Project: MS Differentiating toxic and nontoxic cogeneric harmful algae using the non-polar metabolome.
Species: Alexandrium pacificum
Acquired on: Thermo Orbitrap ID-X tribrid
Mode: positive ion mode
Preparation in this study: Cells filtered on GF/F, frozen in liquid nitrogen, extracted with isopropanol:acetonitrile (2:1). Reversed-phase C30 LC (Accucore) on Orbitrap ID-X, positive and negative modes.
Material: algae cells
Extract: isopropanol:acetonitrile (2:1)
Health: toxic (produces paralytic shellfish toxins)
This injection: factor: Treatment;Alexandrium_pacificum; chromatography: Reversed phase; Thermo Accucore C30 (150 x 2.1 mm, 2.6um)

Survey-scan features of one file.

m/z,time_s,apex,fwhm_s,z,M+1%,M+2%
631.452,337,6.2e5,4,1,45,-
1098.985,337,5.2e5,3,1,82,32
808.608,337,4.7e5,7,1,47,-
558.509,337,2.0e6,4,1,37,6
315.232,338,7.9e5,14,1,32,-
1129.956,339,3.5e6,4,1,76,31
588.499,339,9.2e5,17,1,39,-
630.512,339,5.1e5,5,-,-,-
1050.776,339,5.0e5,7,1,61,-
900.693,339,5.9e5,5,1,54,-
638.572,340,5.6e5,6,1,33,-
549.488,341,2.1e6,5,1,49,7
1069.982,341,6.2e5,6,1,71,29
605.454,341,5.5e5,3,1,28,-
832.607,341,2.6e6,5,1,56,17
583.633,341,2.4e6,5,-,-,-
1048.000,341,9.1e5,5,1,78,30
1151.016,341,8.1e5,4,1,89,40
673.588,341,6.9e5,4,-,-,-
621.557,341,5.7e5,4,1,35,-
526.567,342,1.7e6,8,1,39,-
994.713,342,1.2e6,8,1,85,-
920.697,342,9.1e5,5,1,68,-
749.677,342,8.3e5,4,1,48,-
564.499,342,7.1e5,4,1,28,-
657.468,342,5.2e5,6,1,61,-
999.669,342,5.1e5,8,-,-,-
173.449,342,4.7e5,8,-,-,-
962.011,342,1.5e6,6,1,60,26
693.614,342,1.1e6,5,1,48,12
1205.987,342,6.6e5,4,1,101,36
778.598,342,5.6e5,4,1,48,-
507.525,343,3.2e6,4,1,35,6
715.527,343,2.0e6,4,1,49,13
639.496,343,1.8e6,4,1,53,-
594.630,343,1.5e6,4,1,40,9
608.645,343,1.3e6,4,1,25,-
871.786,343,1.0e6,7,1,50,-
503.491,343,8.7e5,7,1,33,-
729.575,343,6.7e5,3,1,53,-
554.598,343,6.2e5,6,1,55,-
1282.018,343,5.3e5,4,1,73,48
738.603,343,9.7e5,5,1,55,25
938.708,343,6.8e5,16,-,-,-
643.530,343,6.4e5,5,-,-,-
1232.003,343,5.9e5,4,1,77,32
969.701,343,4.8e5,8,-,-,-
665.512,344,3.7e6,4,1,45,11
755.591,344,3.4e6,3,1,51,11
1016.755,344,2.5e6,4,1,77,23
778.667,344,2.1e6,4,1,51,17
1008.786,344,5.8e5,6,1,64,29
1072.817,344,2.9e6,5,1,74,26
820.714,344,1.5e6,3,1,45,15
1420.049,344,1.2e6,3,1,99,57
688.588,344,9.9e5,4,1,52,15
993.679,344,7.9e5,5,1,69,-
970.713,344,7.3e5,6,-,-,-
1507.155,344,5.4e5,3,1,91,-
849.517,345,7.7e5,4,1,76,25
658.577,345,6.1e5,5,1,45,-
912.693,345,9.9e5,4,1,52,14
707.594,345,9.3e5,8,1,57,-
834.730,345,6.6e5,4,1,58,25
940.723,345,6.2e5,6,1,68,20
1040.669,346,4.5e6,6,1,81,24
938.541,346,3.7e6,4,-,-,-
942.549,346,3.5e6,5,1,33,8
961.530,346,2.4e6,6,1,71,16
766.577,346,1.8e6,6,1,52,17
982.771,346,1.1e6,6,1,61,18
1878.088,346,1.0e6,3,1,139,-
996.786,346,5.7e5,6,1,79,-
971.717,346,5.7e5,6,1,34,-
686.572,347,2.1e6,5,1,46,13
1066.770,348,4.1e6,4,1,73,27
1043.695,348,1.5e6,4,1,66,32
566.551,349,6.1e5,4,1,45,-
812.619,349,5.5e5,5,1,64,-
672.593,350,2.3e6,5,1,47,11
649.517,351,2.2e6,5,1,43,10
758.222,352,2.4e6,4,1,54,39
616.551,352,5.3e5,6,1,41,-
568.530,352,1.9e6,5,1,43,8
523.472,352,1.5e6,4,1,35,-
984.606,352,8.7e5,4,1,75,21
545.454,352,6.9e5,5,1,36,-
540.499,352,6.3e5,6,1,50,-
798.682,352,5.7e5,6,1,44,14
615.496,353,4.1e6,4,1,38,9
1208.003,353,1.4e6,3,1,83,35
575.503,353,1.0e6,4,1,36,-
638.572,353,6.7e5,5,1,44,16
436.342,353,1.8e6,44,1,26,5
507.525,353,8.0e5,5,1,36,-
683.484,353,5.4e5,5,1,40,-
594.630,354,5.7e5,6,1,43,-
416.373,354,5.7e5,41,-,-,-
636.556,356,1.5e6,5,1,42,9
641.512,356,5.1e5,4,1,48,-
762.603,358,1.2e6,5,1,60,14
1020.729,358,4.9e5,17,-,-,-
958.771,359,4.3e6,5,1,62,19
972.786,359,3.0e6,5,1,64,20
888.692,359,2.2e6,5,1,59,15
916.724,359,2.2e6,4,1,56,17
893.648,359,1.0e6,4,1,65,21
660.556,360,1.1e6,6,1,47,9
1084.839,363,4.8e5,5,1,81,28
943.663,364,1.6e6,6,1,66,24
982.771,364,1.2e6,6,1,68,-
996.786,364,8.6e5,6,1,63,22
966.739,365,3.6e6,6,1,69,19
614.514,365,8.7e5,6,1,48,12
642.546,365,8.3e5,11,1,47,10
912.693,365,7.3e5,6,1,68,-
938.708,365,4.1e6,6,1,65,16
769.607,366,7.2e5,5,1,55,14
747.625,366,6.1e5,6,1,47,-
1110.833,367,1.0e6,5,1,68,29
792.683,367,4.9e5,4,1,43,-
610.541,368,1.2e6,6,1,46,10
629.550,368,7.9e5,4,1,39,-
1040.755,368,6.8e5,5,1,67,22
902.708,368,6.2e5,4,1,63,-
615.496,368,5.7e5,7,-,-,-
907.664,368,5.6e5,4,1,71,-
1244.039,368,5.4e5,4,1,87,33
1124.849,368,5.3e5,6,1,100,38
1280.075,368,1.1e6,4,1,83,45
930.739,368,6.6e5,4,1,63,19
661.588,368,5.1e5,6,1,39,-
716.655,368,5.1e5,3,1,45,-
568.566,369,3.4e6,4,1,41,8
832.607,370,1.3e6,4,1,43,17
820.607,370,8.1e5,4,1,50,12
610.625,371,3.2e6,4,1,37,8
967.579,371,4.0e6,4,1,73,22
1054.684,371,1.4e6,5,1,82,24
1068.700,371,1.1e6,5,1,83,33
587.549,371,6.9e5,6,1,39,-
957.679,372,8.0e5,6,1,62,24
636.556,373,1.4e6,5,1,43,8
980.755,373,9.8e5,6,1,63,-
952.724,373,8.8e5,6,1,71,22
1036.818,373,4.8e5,6,1,65,-
883.557,373,9.6e5,4,1,57,-
830.687,373,8.5e5,4,1,58,19
882.551,373,8.3e5,5,-,-,-
970.663,373,7.4e5,4,1,85,24
760.609,374,6.1e5,4,1,50,-
844.703,374,5.8e5,4,1,49,16
788.640,374,5.5e5,6,1,45,24
594.546,374,4.9e5,4,1,43,-
958.771,376,9.9e5,4,1,64,18
972.786,376,6.4e5,4,1,71,27
916.719,376,5.8e5,8,1,75,21
888.692,376,5.7e5,5,1,55,-
1060.817,377,1.6e6,4,1,85,30
1074.833,377,1.0e6,4,1,85,29
1018.770,377,7.8e5,4,1,78,29
990.739,378,1.2e6,5,1,65,-
784.666,378,5.2e5,7,1,67,-
616.509,378,1.2e6,4,1,35,-
965.481,378,5.0e5,4,1,71,50
712.588,379,1.8e6,5,1,48,6
894.718,379,6.7e5,4,1,60,-
1031.606,379,5.6e5,4,1,36,43
1030.603,379,5.3e5,4,-,-,-
830.630,379,4.9e5,5,1,68,27
943.498,379,3.7e6,4,1,71,37
714.603,379,2.0e6,4,1,53,15
925.488,379,2.0e6,5,1,72,38
810.625,379,8.7e5,4,1,53,-
669.545,379,5.2e5,4,1,37,-
914.708,380,3.7e6,4,1,59,-
908.755,380,3.5e6,4,1,59,20
691.527,380,3.3e6,6,1,57,13
998.802,380,2.9e6,4,1,67,23
922.771,380,2.3e6,4,1,64,17
942.739,380,2.2e6,4,1,67,18
880.703,380,1.0e6,5,1,62,-
919.663,380,8.9e5,5,1,67,-
948.729,380,5.1e5,16,-,-,-
838.656,380,4.8e5,5,1,81,-
792.683,380,4.7e5,4,1,38,-
838.677,380,2.3e6,4,1,55,14
644.561,380,1.8e6,4,1,38,11
866.708,380,1.6e6,4,1,54,15
843.632,380,6.6e5,4,1,57,19
1010.802,381,1.6e6,5,1,75,18
940.724,381,1.1e6,5,1,66,-
966.739,381,1.1e6,5,-,-,-
900.729,381,1.1e6,4,1,67,19
1024.817,381,9.0e5,3,1,71,30
968.755,381,7.2e5,5,1,71,26
649.517,381,4.8e5,4,1,42,-
1008.786,381,2.0e6,5,1,69,-
938.708,381,1.5e6,5,1,62,-
1022.802,381,1.3e6,5,1,62,-
